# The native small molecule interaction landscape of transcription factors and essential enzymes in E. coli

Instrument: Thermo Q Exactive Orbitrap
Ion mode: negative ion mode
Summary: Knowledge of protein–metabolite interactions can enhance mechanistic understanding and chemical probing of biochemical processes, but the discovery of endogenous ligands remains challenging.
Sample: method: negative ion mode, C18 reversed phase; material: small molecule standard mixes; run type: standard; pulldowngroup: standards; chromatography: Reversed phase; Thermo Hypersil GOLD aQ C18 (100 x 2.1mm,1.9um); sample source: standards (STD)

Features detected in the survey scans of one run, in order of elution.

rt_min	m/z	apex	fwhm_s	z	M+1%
0.73	478.829	5.5e4	20	-	-
0.73	335.911	5.2e4	28	-	-
0.73	492.790	5.0e4	19	-	-
0.73	506.840	4.5e4	18	-	-
0.73	430.879	4.4e4	20	-	-
0.73	416.863	4.3e4	27	-	-
0.73	370.891	4.1e4	32	-	-
0.73	578.775	3.9e4	16	-	-
0.73	575.817	3.8e4	26	-	-
0.73	382.876	3.1e4	17	-	-
0.73	437.915	3.0e4	11	-	-
0.73	386.869	2.9e4	23	-	-
0.73	332.894	2.8e4	17	-	-
0.73	279.963	2.6e4	10	-	-
0.73	536.801	2.6e4	20	-	-
0.73	452.830	2.6e4	15	-	-
0.73	416.899	2.3e4	18	-	-
0.73	387.860	2.3e4	11	-	-
0.73	458.821	2.3e4	19	-	-
0.73	640.757	2.3e4	6	-	-
0.73	467.844	2.3e4	12	-	-
0.73	547.822	2.2e4	21	-	-
0.73	484.801	2.2e4	13	-	-
0.73	495.823	2.1e4	14	-	-
0.73	560.836	2.0e4	13	-	-
0.73	293.886	1.9e4	15	-	-
0.73	480.862	1.9e4	12	-	-
0.73	502.846	1.7e4	15	-	-
0.73	448.870	1.7e4	9	-	-
0.73	594.771	1.6e4	13	-	-
0.75	476.813	1.1e5	20	-	-
0.75	378.899	1.0e5	24	1	36
0.75	480.825	4.9e4	19	-	-
0.75	510.800	4.9e4	17	1	38
0.75	291.938	4.6e4	34	-	-
0.75	462.851	4.5e4	28	-	-
0.75	177.999	4.3e4	25	-	-
0.75	550.781	3.5e4	16	-	-
0.75	401.857	3.2e4	16	-	-
0.75	494.823	3.1e4	18	-	-
0.75	444.859	3.1e4	20	-	-
0.75	534.802	2.9e4	21	-	-
0.75	426.863	2.8e4	19	-	-
0.75	277.900	2.7e4	17	-	-
0.75	326.892	2.7e4	17	-	-
0.75	334.882	2.5e4	13	-	-
0.75	612.764	2.1e4	11	-	-
0.75	445.822	1.9e4	9	-	-
0.75	258.926	1.8e4	12	-	-
0.77	384.854	4.4e4	17	-	-
0.77	374.851	4.2e4	21	-	-
0.77	408.839	3.6e4	16	-	-
0.77	400.840	3.2e4	19	-	-
0.77	430.843	2.2e4	12	-	-
0.77	494.807	2.1e4	15	-	-
0.77	440.845	2.1e4	16	-	-
0.77	174.894	2.0e4	8	-	-
0.77	306.938	1.9e4	19	-	-
0.77	512.832	1.7e4	8	-	-
0.77	626.724	1.6e4	13	-	-
0.79	470.821	5.4e4	23	-	-
0.79	236.939	3.3e4	37	-	-
0.79	542.773	2.8e4	16	-	-
0.79	300.902	2.6e4	14	-	-
0.79	427.849	2.6e4	23	-	-
0.79	264.107	2.2e4	6	-	-
0.79	285.888	2.1e4	13	-	-
0.79	327.873	1.8e4	15	-	-
0.81	442.826	5.9e4	27	-	-
0.81	454.843	5.6e4	26	-	-
0.81	380.895	4.8e4	31	-	-
0.81	294.910	3.5e4	34	-	-
0.81	350.920	3.1e4	29	-	-
0.81	610.746	2.8e4	14	-	-
0.81	362.886	2.4e4	20	-	-
0.81	395.848	2.0e4	14	-	-
0.81	414.847	2.0e4	15	-	-
0.81	297.944	1.7e4	12	-	-
0.82	477.813	2.8e4	16	-	-
0.82	446.820	1.9e4	8	-	-
0.82	514.777	1.7e4	13	-	-
0.82	150.953	1.4e4	16	-	-
0.82	326.917	1.3e4	9	-	-
0.84	285.954	7.5e4	4	-	-
0.84	426.848	7.0e4	25	-	-
0.84	440.810	2.0e4	18	-	-
0.84	321.930	2.0e4	13	-	-
0.84	552.778	1.9e4	12	-	-
0.84	566.757	1.5e4	14	-	-
0.84	598.730	1.3e4	19	-	-
0.84	372.890	1.1e4	24	-	-
0.86	256.910	7.4e4	202	-	-
0.86	291.019	6.4e4	31	-	-
0.88	240.932	5.1e4	197	-	-
0.88	246.908	3.0e4	140	-	-
0.88	298.943	2.1e4	24	-	-
0.88	398.854	2.0e4	19	-	-
0.88	282.892	1.9e4	57	-	-
0.88	466.827	1.5e4	9	-	-
0.88	430.825	1.4e4	93	-	-
